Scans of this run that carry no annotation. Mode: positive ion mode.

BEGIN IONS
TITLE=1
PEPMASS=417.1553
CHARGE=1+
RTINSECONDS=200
93.905 4
98.097 10
127.970 4
167.070 100
173.059 17
181.049 48
191.070 22
205.088 4
312.136 5
417.155 44
END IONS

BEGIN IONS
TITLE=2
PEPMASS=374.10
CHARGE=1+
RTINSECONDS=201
149.023 2
297.039 7
298.043 2
312.062 14
313.067 5
315.049 3
325.034 2
339.049 2
340.057 16
341.060 6
343.044 100
344.048 30
345.050 2
357.059 5
358.068 29
359.071 11
374.095 22
END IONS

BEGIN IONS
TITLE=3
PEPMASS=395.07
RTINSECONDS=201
57.070 1
96.081 3
98.097 100
182.154 17
279.156 4
294.089 2
311.117 53
312.120 3
365.027 2
380.050 4
END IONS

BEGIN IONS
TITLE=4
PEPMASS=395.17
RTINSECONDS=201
57.070 3
85.065 1
96.081 1
98.097 100
99.100 1
182.154 16
279.156 1
294.089 1
311.116 57
312.120 4
329.196 1
365.026 4
380.050 4
395.170 2
END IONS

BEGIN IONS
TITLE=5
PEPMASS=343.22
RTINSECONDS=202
143.101 2
282.051 15
310.048 15
311.050 3
327.051 2
328.057 22
343.224 100
END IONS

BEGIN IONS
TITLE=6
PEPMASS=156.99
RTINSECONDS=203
53.940 8
70.942 2
72.938 7
73.938 2
74.938 32
78.997 8
88.953 2
90.948 2
92.948 10
97.008 19
105.955 3
106.992 45
110.072 6
113.964 5
114.965 5
115.964 100
116.972 2
125.002 60
126.955 12
133.950 6
133.975 19
138.063 1
142.078 5
144.966 4
151.960 2
END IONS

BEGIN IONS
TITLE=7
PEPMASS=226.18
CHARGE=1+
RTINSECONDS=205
55.055 29
57.070 21
67.055 21
69.070 45
71.086 13
79.055 14
81.070 71
83.086 78
93.070 37
95.086 70
97.065 16
97.101 48
100.076 16
105.070 11
107.086 55
109.101 16
110.096 14
111.080 17
114.091 15
121.101 42
124.112 19
131.085 22
133.101 11
135.117 13
143.085 11
145.101 14
147.117 15
163.148 58
171.116 16
173.133 12
180.174 100
181.158 17
181.177 10
185.133 11
198.185 12
226.180 25
END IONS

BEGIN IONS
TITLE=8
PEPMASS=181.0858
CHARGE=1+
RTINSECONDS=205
55.055 4
61.011 2
68.997 1
69.034 2
69.070 1
79.054 2
81.070 4
83.050 9
84.960 5
93.070 8
95.050 2
95.085 5
97.065 1
98.961 1
105.070 1
107.085 5
109.101 1
111.080 2
111.968 2
116.972 9
121.065 12
121.101 6
123.043 2
125.060 2
125.096 6
135.080 12
135.116 4
139.075 1
153.091 9
153.980 1
157.010 3
163.075 12
163.112 2
174.985 8
175.961 1
181.086 100
END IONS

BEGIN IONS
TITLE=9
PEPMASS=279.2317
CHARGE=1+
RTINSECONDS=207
55.055 15
67.055 67
69.070 32
71.050 9
79.055 18
81.070 100
83.049 5
83.086 20
85.065 7
91.054 8
93.070 30
95.086 98
97.065 10
97.101 12
105.070 10
107.086 24
109.101 55
111.081 5
119.086 11
121.101 31
123.117 24
131.086 8
133.101 11
135.117 26
137.132 9
145.101 8
147.117 11
149.023 9
149.132 11
159.117 6
161.132 10
163.148 5
173.132 7
243.211 6
261.221 13
279.231 12
END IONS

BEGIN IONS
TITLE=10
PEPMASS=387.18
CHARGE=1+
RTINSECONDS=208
55.935 18
71.930 5
72.938 15
73.945 4
89.940 3
90.948 13
105.935 4
116.963 6
118.943 5
128.964 14
129.971 4
131.987 6
133.966 4
143.987 8
144.958 5
146.974 5
151.977 6
158.002 6
161.961 5
171.010 4
172.017 5
182.038 8
200.049 7
214.065 2
228.044 13
245.047 4
331.134 7
333.151 19
349.146 28
351.161 100
352.164 8
367.156 67
368.161 5
369.172 79
370.174 6
387.181 6
END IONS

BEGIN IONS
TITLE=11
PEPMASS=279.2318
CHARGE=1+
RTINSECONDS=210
55.055 22
57.071 5
61.011 6
67.055 66
69.070 34
79.055 8
81.070 88
83.086 10
85.065 5
91.054 5
93.070 34
95.086 100
97.065 9
97.101 10
107.086 22
109.101 61
111.081 7
119.085 5
121.101 25
123.080 5
123.117 27
131.085 6
133.100 16
135.080 6
135.117 21
145.101 5
147.117 9
149.023 89
149.132 8
153.018 19
159.117 5
161.132 9
163.148 6
183.837 5
261.221 6
279.231 7
END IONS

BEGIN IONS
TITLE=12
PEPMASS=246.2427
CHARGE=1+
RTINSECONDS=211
70.065 2
88.076 11
95.086 1
102.092 2
106.086 9
145.100 2
164.083 1
175.147 1
188.919 1
191.995 1
228.232 12
246.242 100
END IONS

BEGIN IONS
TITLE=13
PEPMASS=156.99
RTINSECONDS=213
53.940 9
70.942 2
72.938 6
73.938 3
74.938 31
78.997 9
88.953 2
90.948 2
92.948 11
97.008 20
105.955 2
106.992 50
110.071 5
113.964 6
114.966 5
115.964 100
116.972 1
125.002 62
126.955 10
129.070 2
133.950 6
133.974 18
142.077 3
144.966 4
151.960 2
END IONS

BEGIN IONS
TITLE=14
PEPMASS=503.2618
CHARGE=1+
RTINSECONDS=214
185.042 1
473.250 16
474.251 2
503.261 100
END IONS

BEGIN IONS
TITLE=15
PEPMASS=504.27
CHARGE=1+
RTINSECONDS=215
159.117 2
203.052 2
384.138 2
473.250 28
474.255 15
504.264 100
END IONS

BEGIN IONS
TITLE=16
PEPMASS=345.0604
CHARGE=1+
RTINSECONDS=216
269.008 2
270.015 1
285.039 12
286.011 2
286.045 2
299.019 2
301.034 4
302.039 2
312.027 3
313.034 100
314.039 12
315.013 11
329.029 8
330.037 94
331.040 7
345.060 72
END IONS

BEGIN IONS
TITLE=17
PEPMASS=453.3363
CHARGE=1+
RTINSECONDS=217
81.070 39
83.086 23
93.070 33
95.086 86
107.086 58
109.102 58
119.086 68
121.101 73
123.117 33
133.101 63
135.117 66
137.132 37
145.101 25
147.117 40
149.133 21
157.101 33
159.117 37
161.133 46
171.117 69
173.132 71
175.148 32
183.117 40
185.132 71
187.148 56
189.164 100
197.132 40
199.148 48
201.164 26
211.148 25
213.163 28
231.138 31
233.153 30
239.179 38
299.201 56
313.215 29
435.323 35
END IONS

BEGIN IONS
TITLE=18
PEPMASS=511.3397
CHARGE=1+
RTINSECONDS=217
56.942 1
93.900 2
165.127 1
201.249 2
232.092 2
278.224 1
338.137 1
449.340 15
511.340 100
END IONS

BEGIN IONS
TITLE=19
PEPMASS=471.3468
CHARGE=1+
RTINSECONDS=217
69.070 14
81.070 36
93.070 14
95.086 56
105.070 11
107.086 48
109.101 44
119.086 100
121.101 54
123.117 28
133.101 41
135.116 56
147.116 39
149.132 26
157.101 12
159.117 14
161.132 15
163.148 8
171.116 37
173.132 34
175.149 48
179.143 10
183.118 9
185.132 57
187.147 34
189.127 9
189.163 75
199.148 31
211.148 10
233.151 8
239.178 12
245.153 13
249.148 13
273.184 10
299.199 10
453.335 12
END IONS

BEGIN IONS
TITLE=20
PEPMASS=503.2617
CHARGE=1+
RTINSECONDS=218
64.021 10
64.025 12
179.211 1
473.249 13
503.261 100
END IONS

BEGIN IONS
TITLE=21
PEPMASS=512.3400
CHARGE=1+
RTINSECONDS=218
449.336 22
512.344 100
END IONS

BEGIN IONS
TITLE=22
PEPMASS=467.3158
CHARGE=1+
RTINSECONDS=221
81.070 6
95.086 26
99.081 8
109.101 39
119.086 20
121.101 10
123.117 32
133.101 22
135.080 96
135.116 9
137.097 6
145.101 19
147.117 21
151.112 6
157.101 7
159.116 34
161.096 9
161.133 30
171.116 7
173.132 9
175.148 10
179.107 8
183.116 6
185.132 17
187.148 40
191.143 6
193.123 6
199.148 20
201.164 100
202.168 10
203.143 31
219.137 6
221.153 47
229.158 6
449.306 73
450.308 9
END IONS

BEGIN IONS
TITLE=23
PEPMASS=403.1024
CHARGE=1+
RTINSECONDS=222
324.062 2
327.049 2
341.065 2
342.072 2
345.061 1
351.049 1
355.044 11
369.061 6
370.068 5
373.055 100
374.058 8
387.071 9
388.078 17
389.083 1
403.102 17
END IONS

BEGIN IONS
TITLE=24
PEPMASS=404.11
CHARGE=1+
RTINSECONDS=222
324.062 2
327.050 3
341.065 3
342.071 3
345.060 2
351.050 2
355.044 12
356.048 4
358.031 1
369.060 6
370.066 6
371.071 2
373.055 100
374.058 40
375.060 3
387.071 9
388.078 17
389.082 7
404.105 6
END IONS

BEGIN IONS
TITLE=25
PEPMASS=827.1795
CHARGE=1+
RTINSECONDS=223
164.196 2
380.937 2
385.427 2
395.037 100
396.040 9
410.060 57
411.064 4
425.084 42
537.140 2
END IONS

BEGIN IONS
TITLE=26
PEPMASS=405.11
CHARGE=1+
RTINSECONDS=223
114.091 2
325.065 2
328.055 3
342.069 3
343.078 3
346.063 2
352.054 2
355.043 2
356.047 11
357.052 3
370.063 7
371.070 5
373.054 11
374.058 100
375.061 29
388.074 10
389.081 18
390.084 6
405.107 6
END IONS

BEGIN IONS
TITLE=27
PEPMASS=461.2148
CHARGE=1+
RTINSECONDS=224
151.164 2
153.018 3
173.132 2
185.041 4
299.161 100
300.164 10
412.898 2
461.214 23
END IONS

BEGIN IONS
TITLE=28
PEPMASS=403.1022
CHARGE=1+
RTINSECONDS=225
324.062 2
327.047 2
341.065 2
342.072 2
345.060 2
351.049 1
355.044 11
356.048 1
369.060 5
370.066 4
373.055 100
374.058 8
387.071 10
388.078 17
389.082 2
403.102 16
END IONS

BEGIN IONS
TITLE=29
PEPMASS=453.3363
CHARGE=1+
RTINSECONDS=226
63.981 48
81.070 39
95.086 89
107.086 73
109.101 100
119.085 65
121.101 61
123.117 31
133.101 48
135.080 42
135.117 47
145.101 38
147.117 51
149.132 33
157.101 40
159.117 91
161.132 94
171.116 37
173.132 51
175.148 48
177.127 38
185.132 30
187.148 39
189.164 36
199.148 47
201.163 77
213.164 55
215.178 34
221.153 30
225.163 33
327.232 32
377.283 39
395.295 48
417.313 35
435.326 93
453.338 45
END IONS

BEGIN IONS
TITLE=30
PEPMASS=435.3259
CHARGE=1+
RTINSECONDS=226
81.070 21
93.070 19
95.086 65
105.070 22
107.086 49
109.101 73
119.085 59
121.101 35
133.101 44
135.080 46
135.117 18
137.096 20
145.101 29
147.117 32
157.100 25
159.116 68
161.132 22
171.116 32
173.132 29
175.148 21
177.127 24
185.132 29
187.148 24
189.163 17
199.148 27
201.163 68
203.143 16
213.163 28
215.179 43
221.153 19
239.180 19
241.195 48
283.205 21
417.312 42
418.318 17
435.325 100
END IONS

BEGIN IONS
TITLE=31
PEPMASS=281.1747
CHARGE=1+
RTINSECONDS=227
55.055 13
69.070 17
83.086 11
95.086 12
97.065 16
99.044 15
101.060 12
107.086 26
119.086 53
121.101 41
133.101 73
135.080 11
135.117 16
147.080 17
147.117 16
149.096 11
153.091 11
157.101 15
161.096 100
161.132 46
163.112 24
165.090 21
175.112 50
175.148 25
179.107 21
185.132 21
189.091 15
203.107 23
203.142 26
217.158 27
219.174 52
221.117 13
221.153 17
235.169 11
245.153 25
263.164 15
END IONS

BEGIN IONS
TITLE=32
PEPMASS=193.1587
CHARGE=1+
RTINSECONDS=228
55.055 2
58.066 4
67.055 2
69.071 3
71.050 12
79.055 3
81.070 16
83.086 4
91.055 3
93.070 22
95.086 21
105.070 26
107.086 65
107.959 3
108.089 2
109.065 7
109.101 11
111.081 25
119.050 13
119.086 27
121.101 10
123.080 9
123.117 4
133.065 3
133.101 41
135.044 4
135.117 100
136.120 8
137.096 19
147.117 8
151.112 7
165.091 2
175.148 65
176.151 4
179.020 2
193.159 65
END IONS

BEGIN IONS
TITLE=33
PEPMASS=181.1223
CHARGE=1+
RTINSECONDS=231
55.055 5
57.070 2
59.050 1
61.011 2
69.070 2
79.055 3
81.070 8
83.049 1
83.086 2
84.960 1
93.070 9
95.086 11
97.064 2
107.086 22
109.101 5
111.044 9
111.081 2
111.968 5
116.972 18
121.065 2
121.101 20
123.080 2
125.059 5
135.080 5
135.117 38
139.075 8
139.987 2
145.101 7
152.950 2
153.127 2
157.011 5
163.075 2
163.111 32
174.985 11
175.984 1
181.122 100
END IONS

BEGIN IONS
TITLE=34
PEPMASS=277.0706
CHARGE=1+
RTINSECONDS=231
64.990 4
95.086 1
107.086 1
109.101 2
160.052 1
171.044 2
173.023 1
187.038 2
188.046 6
191.034 1
201.019 2
203.033 1
215.033 3
216.021 1
216.041 36
217.046 3
218.057 2
219.028 13
229.013 8
233.044 8
244.036 10
245.041 1
247.023 27
262.047 100
263.050 7
277.070 75
END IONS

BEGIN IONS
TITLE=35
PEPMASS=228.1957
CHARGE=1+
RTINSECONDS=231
55.055 15
67.055 32
69.070 21
71.050 4
79.055 3
81.070 40
83.086 42
85.065 4
91.055 3
93.070 11
95.086 100
96.089 2
97.065 3
97.102 21
99.080 3
105.070 8
107.085 5
109.101 61
110.104 3
111.080 5
119.085 17
121.101 5
123.117 10
133.101 16
137.096 4
143.085 3
147.116 4
162.046 2
171.116 3
175.148 16
207.053 2
210.184 3
212.065 20
END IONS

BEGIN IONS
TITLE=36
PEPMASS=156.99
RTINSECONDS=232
53.940 5
57.070 1
69.070 1
70.942 1
72.938 4
73.938 2
74.938 32
78.997 5
90.948 1
92.948 10
97.008 13
102.092 3
105.955 1
106.992 32
110.072 4
113.964 5
114.966 4
115.964 100
116.973 2
125.002 40
126.955 7
129.070 1
131.974 2
132.976 1
133.950 3
133.974 18
142.077 2
144.966 3
151.960 2
END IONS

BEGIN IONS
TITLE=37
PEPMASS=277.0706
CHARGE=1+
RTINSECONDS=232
67.055 2
69.070 1
81.070 3
93.070 1
95.086 3
107.086 1
109.101 2
111.081 1
121.101 1
149.023 5
159.044 3
171.044 3
173.023 1
174.030 1
187.039 4
188.047 10
191.033 1
201.018 4
203.034 3
216.041 43
216.062 1
217.045 8
219.029 19
220.032 3
229.013 8
230.016 2
233.044 4
234.048 1
244.037 11
245.040 4
247.023 34
248.027 7
262.047 100
263.050 27
264.052 1
277.070 73
END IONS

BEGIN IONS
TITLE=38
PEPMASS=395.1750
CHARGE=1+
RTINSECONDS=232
69.070 1
74.941 1
81.070 2
93.070 1
95.086 2
98.097 100
99.100 2
105.070 2
106.065 1
107.086 4
109.102 2
133.101 1
135.117 1
147.116 2
159.116 2
163.111 1
168.078 2
169.084 2
173.133 2
182.154 14
214.027 1
247.131 9
257.114 2
258.112 2
259.118 2
273.138 8
274.141 31
275.144 7
279.826 1
292.150 2
294.087 2
311.117 53
312.118 2
329.194 2
334.161 10
335.164 2
END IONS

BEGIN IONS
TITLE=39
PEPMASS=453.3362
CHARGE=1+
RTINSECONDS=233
69.070 24
81.070 43
93.070 25
95.086 76
105.070 43
107.086 65
109.101 53
114.091 28
119.086 89
121.101 55
123.117 33
131.086 23
133.101 54
135.117 42
137.132 14
145.101 52
147.117 60
149.132 41
157.101 23
159.117 74
161.132 45
171.116 12
173.133 43
175.148 73
177.164 25
185.132 23
187.148 58
189.164 100
191.180 14
199.148 26
201.163 95
203.143 14
203.180 51
205.159 31
215.179 50
231.174 12
END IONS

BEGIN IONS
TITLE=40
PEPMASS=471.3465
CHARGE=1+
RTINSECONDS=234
69.070 7
81.070 11
93.070 19
95.086 42
105.070 21
107.086 46
109.101 24
119.085 35
121.101 40
131.086 6
133.101 33
135.116 33
145.101 9
147.116 30
148.120 6
159.117 30
161.133 29
163.148 26
171.117 8
173.132 19
175.148 41
177.163 42
185.131 7
187.148 30
189.164 37
191.143 7
191.179 7
199.148 9
201.164 57
203.178 21
205.158 100
213.164 8
215.180 7
219.174 25
407.331 18
435.330 6
END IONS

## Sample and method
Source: Euphorbiaceae
MS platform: Q-Exactive Plus
Preparation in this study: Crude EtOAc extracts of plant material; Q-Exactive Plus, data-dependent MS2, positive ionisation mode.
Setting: New Caledonia
Extract: ethyl acetate
Method: Q-Exactive Plus, ddMS2, positive mode
Material: plant crude extract
Dataset: New Caledonian Euphorbiaceae part1
